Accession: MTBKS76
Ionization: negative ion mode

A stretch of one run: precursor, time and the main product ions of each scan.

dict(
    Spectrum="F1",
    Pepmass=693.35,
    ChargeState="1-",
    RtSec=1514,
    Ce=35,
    peaks=[(675.14, 2), (583.24, 4), (572.27, 7), (571.27, 22), (555.26, 2), (531.40, 4), (530.24, 30), (529.27, 100), (407.27, 6), (365.29, 2)]
)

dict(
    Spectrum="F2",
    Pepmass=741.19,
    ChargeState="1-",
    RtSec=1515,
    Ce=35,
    peaks=[(722.97, 12), (610.20, 20), (609.06, 94), (592.14, 12), (591.04, 44), (474.96, 21), (342.98, 21), (300.92, 75), (299.95, 100), (270.99, 18)]
)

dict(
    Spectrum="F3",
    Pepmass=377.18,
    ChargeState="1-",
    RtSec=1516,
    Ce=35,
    peaks=[(346.10, 3), (344.97, 8), (333.86, 8), (332.81, 20), (331.86, 29), (331.02, 100), (309.06, 3), (179.09, 2), (161.02, 2), (113.05, 3)]
)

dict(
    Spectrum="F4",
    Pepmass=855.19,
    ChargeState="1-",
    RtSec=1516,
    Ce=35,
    peaks=[(810.34, 11), (808.89, 53), (808.03, 36), (807.02, 100), (784.54, 8), (763.02, 10), (743.21, 7), (742.34, 13), (741.18, 59), (693.26, 6)]
)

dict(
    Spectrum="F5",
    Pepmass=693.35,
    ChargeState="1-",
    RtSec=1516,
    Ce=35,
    peaks=[(675.27, 2), (583.40, 4), (572.27, 7), (571.29, 23), (555.09, 2), (531.34, 3), (530.23, 31), (529.24, 100), (407.28, 5), (365.26, 3)]
)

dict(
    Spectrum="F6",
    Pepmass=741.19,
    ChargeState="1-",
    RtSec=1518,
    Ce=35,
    peaks=[(723.05, 11), (610.08, 22), (609.04, 90), (591.09, 42), (475.08, 24), (343.06, 21), (301.03, 53), (300.01, 100), (270.94, 17), (255.08, 12)]
)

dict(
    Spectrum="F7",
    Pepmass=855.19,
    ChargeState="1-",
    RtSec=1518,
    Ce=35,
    peaks=[(831.05, 6), (817.14, 7), (810.14, 6), (808.95, 48), (808.00, 43), (806.95, 72), (785.39, 8), (763.03, 11), (742.21, 17), (741.16, 100)]
)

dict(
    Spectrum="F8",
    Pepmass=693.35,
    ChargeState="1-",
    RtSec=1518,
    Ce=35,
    peaks=[(675.20, 2), (583.37, 3), (572.29, 9), (571.26, 23), (555.43, 2), (531.37, 3), (530.27, 28), (529.28, 100), (407.30, 6), (365.27, 4)]
)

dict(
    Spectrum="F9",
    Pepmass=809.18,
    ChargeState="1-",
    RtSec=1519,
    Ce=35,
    peaks=[(763.94, 1), (763.00, 40), (742.07, 3), (741.06, 100)]
)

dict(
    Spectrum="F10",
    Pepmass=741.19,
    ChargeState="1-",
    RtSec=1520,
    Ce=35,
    peaks=[(610.06, 31), (609.04, 100), (592.11, 12), (591.08, 41), (475.04, 17), (343.07, 18), (301.02, 67), (300.01, 96), (299.28, 10), (271.01, 18)]
)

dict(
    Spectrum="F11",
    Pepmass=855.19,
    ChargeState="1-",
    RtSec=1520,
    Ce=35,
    peaks=[(836.04, 5), (809.88, 7), (808.81, 25), (807.93, 54), (806.98, 100), (764.04, 4), (743.07, 4), (742.23, 6), (741.12, 56), (719.23, 4)]
)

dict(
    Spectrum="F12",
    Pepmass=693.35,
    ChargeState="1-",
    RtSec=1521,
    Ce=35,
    peaks=[(675.25, 2), (583.25, 3), (572.22, 9), (571.21, 20), (555.28, 2), (531.37, 3), (530.23, 28), (529.26, 100), (407.28, 4), (365.30, 3)]
)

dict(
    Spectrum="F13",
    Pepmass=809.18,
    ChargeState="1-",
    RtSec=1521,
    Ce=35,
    peaks=[(763.96, 1), (763.06, 38), (742.09, 1), (741.12, 100)]
)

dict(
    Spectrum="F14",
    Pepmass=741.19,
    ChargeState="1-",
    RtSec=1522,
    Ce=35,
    peaks=[(723.13, 14), (610.17, 24), (609.09, 86), (591.03, 45), (475.18, 17), (343.06, 19), (301.04, 62), (299.94, 100), (271.03, 15), (255.12, 11)]
)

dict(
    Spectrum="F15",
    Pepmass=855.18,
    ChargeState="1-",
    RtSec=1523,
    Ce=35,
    peaks=[(836.85, 11), (831.69, 6), (809.61, 7), (808.91, 23), (807.90, 25), (806.94, 100), (743.27, 7), (742.20, 15), (741.23, 76), (718.97, 8)]
)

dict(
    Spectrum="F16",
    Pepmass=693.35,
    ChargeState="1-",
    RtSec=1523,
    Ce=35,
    peaks=[(675.28, 2), (583.22, 5), (572.30, 7), (571.26, 24), (555.19, 2), (531.20, 4), (530.23, 30), (529.26, 100), (407.28, 6), (365.26, 2)]
)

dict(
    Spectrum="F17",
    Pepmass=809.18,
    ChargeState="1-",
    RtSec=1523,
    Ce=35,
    peaks=[(762.98, 40), (742.24, 2), (741.05, 100)]
)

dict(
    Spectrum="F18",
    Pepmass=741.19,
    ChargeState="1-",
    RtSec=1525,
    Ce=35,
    peaks=[(723.02, 13), (610.04, 22), (609.05, 95), (592.05, 13), (591.07, 39), (475.03, 21), (343.04, 19), (301.07, 55), (299.99, 100), (271.09, 20)]
)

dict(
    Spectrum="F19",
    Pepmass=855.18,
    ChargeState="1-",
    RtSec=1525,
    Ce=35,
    peaks=[(835.67, 10), (809.97, 13), (808.90, 30), (807.94, 29), (806.95, 100), (785.42, 6), (765.22, 10), (742.11, 10), (741.20, 62), (719.57, 9)]
)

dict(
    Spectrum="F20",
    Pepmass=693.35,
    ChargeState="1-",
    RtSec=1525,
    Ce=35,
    peaks=[(675.33, 2), (584.26, 2), (583.29, 3), (572.29, 8), (571.25, 21), (531.37, 4), (530.26, 31), (529.25, 100), (407.25, 5), (365.27, 3)]
)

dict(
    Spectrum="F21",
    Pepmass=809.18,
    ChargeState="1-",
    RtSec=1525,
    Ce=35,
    peaks=[(763.02, 42), (742.19, 2), (741.09, 100)]
)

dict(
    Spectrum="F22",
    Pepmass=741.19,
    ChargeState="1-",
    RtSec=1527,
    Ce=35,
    peaks=[(610.13, 27), (609.04, 81), (592.13, 12), (591.07, 50), (474.97, 20), (343.02, 15), (300.96, 59), (299.95, 100), (270.98, 16), (254.99, 12)]
)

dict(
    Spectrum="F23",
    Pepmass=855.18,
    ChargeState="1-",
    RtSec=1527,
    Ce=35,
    peaks=[(810.09, 14), (808.88, 38), (807.99, 47), (807.07, 100), (788.11, 4), (785.39, 9), (763.16, 7), (751.97, 4), (742.18, 4), (741.14, 62)]
)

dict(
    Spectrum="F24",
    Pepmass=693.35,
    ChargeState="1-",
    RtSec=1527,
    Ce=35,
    peaks=[(675.29, 2), (583.32, 3), (572.27, 8), (571.29, 23), (555.32, 2), (531.31, 3), (530.24, 34), (529.29, 100), (407.19, 6), (365.22, 3)]
)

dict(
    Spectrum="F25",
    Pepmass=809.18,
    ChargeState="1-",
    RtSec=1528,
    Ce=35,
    peaks=[(763.95, 1), (762.97, 36), (742.12, 2), (741.11, 100)]
)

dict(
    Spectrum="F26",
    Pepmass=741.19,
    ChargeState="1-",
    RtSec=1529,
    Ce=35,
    peaks=[(723.07, 15), (610.13, 30), (609.07, 82), (591.11, 46), (475.10, 18), (342.96, 15), (300.92, 59), (299.97, 100), (270.93, 19), (255.04, 12)]
)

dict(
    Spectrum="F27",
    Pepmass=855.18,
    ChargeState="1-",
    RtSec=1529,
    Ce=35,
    peaks=[(832.90, 8), (811.47, 7), (809.25, 46), (808.17, 51), (807.04, 100), (791.26, 6), (763.46, 15), (741.97, 7), (741.06, 78), (713.06, 6)]
)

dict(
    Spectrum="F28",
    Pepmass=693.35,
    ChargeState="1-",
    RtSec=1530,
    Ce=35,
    peaks=[(675.37, 2), (583.28, 3), (572.34, 8), (571.26, 22), (555.16, 2), (531.29, 4), (530.26, 29), (529.26, 100), (407.20, 5), (365.20, 3)]
)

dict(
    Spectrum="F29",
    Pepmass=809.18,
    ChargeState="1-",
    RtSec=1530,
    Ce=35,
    peaks=[(764.15, 2), (763.03, 40), (742.04, 3), (741.03, 100)]
)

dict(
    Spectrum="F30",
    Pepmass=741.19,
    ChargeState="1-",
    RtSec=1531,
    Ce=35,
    peaks=[(610.16, 25), (609.05, 99), (592.13, 15), (591.18, 51), (475.01, 29), (342.87, 21), (300.99, 69), (299.99, 100), (299.22, 14), (270.99, 26)]
)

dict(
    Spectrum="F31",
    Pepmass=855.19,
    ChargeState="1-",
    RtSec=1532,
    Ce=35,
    peaks=[(817.29, 9), (808.94, 56), (807.94, 42), (806.89, 100), (793.27, 8), (742.99, 5), (742.15, 12), (741.14, 91), (644.89, 6), (612.74, 6)]
)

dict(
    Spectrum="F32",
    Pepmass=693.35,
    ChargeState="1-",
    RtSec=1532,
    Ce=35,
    peaks=[(675.30, 1), (583.22, 5), (572.21, 8), (571.24, 26), (531.39, 4), (530.24, 33), (529.29, 100), (449.31, 1), (407.26, 5), (365.31, 5)]
)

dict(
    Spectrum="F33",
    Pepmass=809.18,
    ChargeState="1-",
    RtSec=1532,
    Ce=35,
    peaks=[(763.00, 40), (742.22, 2), (741.07, 100)]
)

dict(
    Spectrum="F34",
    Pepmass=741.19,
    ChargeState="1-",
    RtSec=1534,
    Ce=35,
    peaks=[(723.20, 13), (610.12, 25), (609.05, 100), (591.02, 53), (547.13, 10), (474.97, 25), (343.08, 18), (301.04, 76), (300.01, 93), (271.04, 23)]
)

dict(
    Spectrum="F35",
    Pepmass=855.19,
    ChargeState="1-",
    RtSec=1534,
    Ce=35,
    peaks=[(822.00, 7), (820.05, 7), (808.89, 34), (807.90, 40), (806.94, 67), (785.27, 7), (757.06, 7), (742.14, 21), (741.16, 100), (719.45, 7)]
)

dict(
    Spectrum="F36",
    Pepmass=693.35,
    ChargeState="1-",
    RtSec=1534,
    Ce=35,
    peaks=[(675.24, 2), (583.24, 5), (572.23, 8), (571.22, 25), (531.34, 4), (530.23, 33), (529.24, 100), (449.24, 2), (407.36, 6), (365.24, 2)]
)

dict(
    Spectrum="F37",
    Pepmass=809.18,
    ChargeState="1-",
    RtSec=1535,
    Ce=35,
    peaks=[(764.10, 2), (763.07, 35), (762.41, 3), (741.99, 2), (741.02, 100)]
)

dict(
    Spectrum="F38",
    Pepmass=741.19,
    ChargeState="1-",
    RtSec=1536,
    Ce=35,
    peaks=[(610.05, 19), (609.04, 96), (592.07, 13), (591.02, 51), (475.05, 26), (343.05, 16), (301.00, 70), (300.04, 100), (271.13, 21), (254.97, 11)]
)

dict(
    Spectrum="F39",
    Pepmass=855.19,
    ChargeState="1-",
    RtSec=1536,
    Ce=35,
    peaks=[(810.43, 10), (809.50, 7), (808.82, 32), (808.00, 41), (806.97, 100), (785.73, 7), (784.94, 8), (763.02, 12), (742.14, 8), (741.10, 76)]
)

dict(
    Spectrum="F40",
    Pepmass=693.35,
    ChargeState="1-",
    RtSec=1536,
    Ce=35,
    peaks=[(599.33, 2), (583.22, 4), (572.33, 7), (571.31, 24), (555.27, 2), (531.38, 4), (530.26, 29), (529.25, 100), (407.21, 6), (365.22, 3)]
)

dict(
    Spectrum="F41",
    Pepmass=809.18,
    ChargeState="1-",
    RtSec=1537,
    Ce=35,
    peaks=[(764.23, 2), (763.00, 40), (742.05, 3), (741.10, 100)]
)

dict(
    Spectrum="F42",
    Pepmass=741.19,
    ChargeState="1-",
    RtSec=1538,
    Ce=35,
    peaks=[(610.09, 14), (609.05, 95), (592.19, 9), (591.10, 35), (474.99, 16), (343.05, 22), (300.99, 57), (300.03, 100), (271.07, 17), (255.02, 10)]
)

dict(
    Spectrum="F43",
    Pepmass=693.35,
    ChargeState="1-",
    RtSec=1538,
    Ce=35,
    peaks=[(675.29, 2), (583.34, 3), (572.29, 8), (571.26, 22), (555.22, 2), (531.32, 4), (530.28, 29), (529.30, 100), (407.21, 6), (365.29, 2)]
)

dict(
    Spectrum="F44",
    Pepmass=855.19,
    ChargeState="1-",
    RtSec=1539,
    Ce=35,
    peaks=[(844.69, 10), (837.20, 7), (809.82, 10), (809.00, 37), (808.05, 62), (806.91, 87), (785.14, 14), (742.20, 11), (741.22, 100), (718.81, 7)]
)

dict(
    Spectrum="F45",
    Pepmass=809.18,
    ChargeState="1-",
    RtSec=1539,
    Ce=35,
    peaks=[(764.02, 1), (762.98, 37), (761.00, 1), (741.98, 2), (741.07, 100)]
)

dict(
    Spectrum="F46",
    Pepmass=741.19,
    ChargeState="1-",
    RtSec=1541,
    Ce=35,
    peaks=[(723.12, 15), (610.12, 29), (609.03, 86), (592.17, 13), (591.11, 46), (474.96, 21), (343.03, 18), (301.04, 73), (300.02, 100), (271.08, 20)]
)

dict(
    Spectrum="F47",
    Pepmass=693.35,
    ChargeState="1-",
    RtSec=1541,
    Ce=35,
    peaks=[(675.23, 2), (583.29, 4), (572.22, 9), (571.21, 23), (555.26, 3), (531.32, 4), (530.21, 36), (529.26, 100), (407.24, 6), (365.22, 3)]
)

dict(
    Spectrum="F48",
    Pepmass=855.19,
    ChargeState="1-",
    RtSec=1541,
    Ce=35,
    peaks=[(834.85, 9), (810.04, 9), (809.23, 40), (808.57, 40), (807.92, 43), (806.99, 98), (796.03, 12), (742.97, 13), (741.14, 100), (723.97, 8)]
)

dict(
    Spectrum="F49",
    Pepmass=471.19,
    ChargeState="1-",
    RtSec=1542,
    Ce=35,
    peaks=[(427.13, 74), (426.34, 55), (425.14, 41), (424.23, 45), (402.74, 27), (334.76, 16), (307.20, 26), (306.21, 94), (220.76, 100), (161.16, 28)]
)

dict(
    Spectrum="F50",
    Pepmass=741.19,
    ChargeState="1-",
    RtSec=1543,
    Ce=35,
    peaks=[(723.14, 11), (610.17, 20), (609.10, 91), (592.24, 10), (591.05, 45), (475.05, 26), (343.05, 20), (300.99, 61), (300.00, 100), (271.02, 21)]
)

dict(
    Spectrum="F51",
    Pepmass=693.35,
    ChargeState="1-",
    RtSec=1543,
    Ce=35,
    peaks=[(675.23, 1), (583.21, 4), (572.29, 7), (571.21, 23), (531.15, 5), (530.21, 33), (529.25, 100), (408.29, 1), (407.25, 4), (365.21, 3)]
)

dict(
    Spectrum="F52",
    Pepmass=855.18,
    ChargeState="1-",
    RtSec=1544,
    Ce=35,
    peaks=[(836.80, 19), (812.14, 8), (809.08, 57), (808.12, 62), (806.84, 100), (787.09, 8), (741.03, 97), (712.93, 11), (707.33, 8), (512.79, 11)]
)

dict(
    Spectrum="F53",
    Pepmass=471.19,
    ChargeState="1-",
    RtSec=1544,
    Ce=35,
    peaks=[(428.42, 15), (427.15, 100), (426.52, 33), (424.47, 56), (411.88, 18), (402.92, 24), (401.83, 25), (307.30, 12), (306.27, 59), (220.92, 71)]
)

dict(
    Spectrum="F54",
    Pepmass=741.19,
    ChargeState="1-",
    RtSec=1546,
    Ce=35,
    peaks=[(610.07, 25), (609.06, 90), (592.11, 13), (591.03, 49), (475.03, 26), (342.96, 20), (301.00, 64), (300.01, 100), (270.99, 24), (255.03, 14)]
)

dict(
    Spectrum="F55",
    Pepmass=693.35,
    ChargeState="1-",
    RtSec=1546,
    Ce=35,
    peaks=[(675.24, 2), (583.30, 3), (572.31, 7), (571.29, 22), (555.22, 2), (531.35, 4), (530.26, 33), (529.28, 100), (407.16, 5), (365.09, 2)]
)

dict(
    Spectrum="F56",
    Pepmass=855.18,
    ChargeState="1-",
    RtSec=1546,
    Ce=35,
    peaks=[(815.91, 19), (810.17, 20), (809.19, 60), (808.19, 67), (806.90, 100), (805.28, 21), (792.58, 20), (785.23, 20), (762.83, 22), (741.11, 66)]
)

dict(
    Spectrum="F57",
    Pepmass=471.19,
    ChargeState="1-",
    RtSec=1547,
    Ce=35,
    peaks=[(453.03, 15), (439.07, 19), (427.09, 100), (424.71, 15), (402.90, 19), (380.03, 16), (349.91, 13), (306.19, 58), (220.85, 44), (161.05, 11)]
)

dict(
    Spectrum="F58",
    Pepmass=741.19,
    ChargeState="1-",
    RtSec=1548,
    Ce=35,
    peaks=[(723.07, 13), (610.02, 26), (609.04, 76), (592.11, 10), (591.11, 42), (475.02, 19), (342.96, 27), (300.99, 48), (300.01, 100), (271.00, 21)]
)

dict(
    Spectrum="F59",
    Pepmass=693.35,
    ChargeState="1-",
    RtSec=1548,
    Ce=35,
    peaks=[(599.40, 4), (583.29, 5), (572.24, 7), (571.27, 22), (555.29, 3), (531.27, 4), (530.26, 29), (529.28, 100), (407.27, 5), (365.25, 4)]
)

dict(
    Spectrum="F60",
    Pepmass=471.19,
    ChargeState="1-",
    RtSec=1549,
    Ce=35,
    peaks=[(426.94, 100), (425.87, 24), (424.92, 36), (423.82, 37), (402.95, 32), (402.27, 19), (350.95, 14), (349.76, 27), (306.21, 54), (220.85, 61)]
)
